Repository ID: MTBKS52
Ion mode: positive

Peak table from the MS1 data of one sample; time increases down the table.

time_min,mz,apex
16.84,614.573,7.0e1
16.84,635.615,6.5e1
16.84,577.566,6.4e1
16.85,103.956,1.9e1
16.86,574.537,8.5e1
16.86,498.895,6.2e1
16.86,649.643,5.2e1
16.86,136.028,2.1e1
16.87,583.599,6.7e1
16.88,570.471,3.5e1
16.88,667.755,2.1e1
16.89,716.688,4.3e1
16.89,682.644,4.6e1
16.89,464.420,2.8e1
16.90,673.633,5.1e1
16.90,619.565,4.9e1
16.90,111.018,2.7e1
16.91,609.604,8.1e1
16.91,326.885,3.4e1
16.91,556.631,2.4e1
16.92,560.508,8.6e1
16.92,265.966,8.3e1
16.92,586.532,5.9e1
16.92,684.714,2.5e1
16.93,546.494,6.7e1
16.93,605.908,3.0e1
16.93,452.435,2.2e1
16.94,537.905,3.6e1
16.95,535.475,4.0e1
16.96,603.553,5.4e1
16.96,628.643,2.8e1
16.96,740.722,2.7e1
16.97,702.881,3.9e1
16.98,698.670,6.8e1
16.98,642.580,5.5e1
16.98,694.696,3.9e1
16.98,361.321,2.9e1
16.99,677.680,8.5e1
16.99,338.781,7.3e1
16.99,485.356,1.9e1
17.00,556.547,5.9e1
17.00,496.469,5.6e1
17.02,567.571,8.1e1
17.02,670.618,6.0e1
17.02,519.474,4.5e1
17.02,481.432,2.6e1
17.03,539.523,8.5e1
17.03,523.491,5.7e1
17.03,146.985,5.6e1
17.04,638.613,8.6e1
17.04,555.577,6.7e1
17.04,645.625,6.7e1
17.04,393.295,6.5e1
17.04,700.649,4.9e1
17.04,705.551,3.7e1
17.04,103.958,3.2e1
17.05,549.514,7.0e1
17.06,544.487,6.4e1
17.06,563.530,6.0e1
17.06,547.501,5.8e1
17.06,615.545,5.4e1
17.06,480.448,5.0e1
17.06,537.514,6.6e1
17.07,525.530,6.2e1
17.07,639.707,3.6e1
17.08,498.493,6.9e1
17.08,696.662,5.4e1
17.10,494.472,6.8e1
17.10,586.531,6.6e1
17.10,680.675,6.6e1
17.11,617.576,7.1e1
17.11,625.633,6.7e1
17.11,704.697,6.6e1
17.11,549.518,7.4e1
17.11,688.416,4.5e1
17.12,569.572,6.2e1
17.12,573.583,2.5e1
17.13,612.618,8.2e1
17.13,766.544,6.3e1
17.13,802.792,4.5e1
17.14,684.648,8.6e1
17.15,777.538,8.0e1
17.16,586.545,7.2e1
17.16,663.657,6.6e1
17.16,694.737,3.4e1
17.16,740.681,2.4e1
17.17,603.570,6.5e1
17.17,706.696,5.2e1
17.17,533.487,6.8e1
17.17,129.992,5.2e1
17.18,513.566,3.3e1
17.18,400.314,2.3e1
17.19,587.513,4.9e1
17.20,422.343,8.6e1
17.20,700.670,5.9e1
17.20,654.687,3.8e1
17.21,551.536,8.6e1
17.21,547.507,6.8e1
17.22,589.546,6.1e1
17.22,326.880,4.3e1
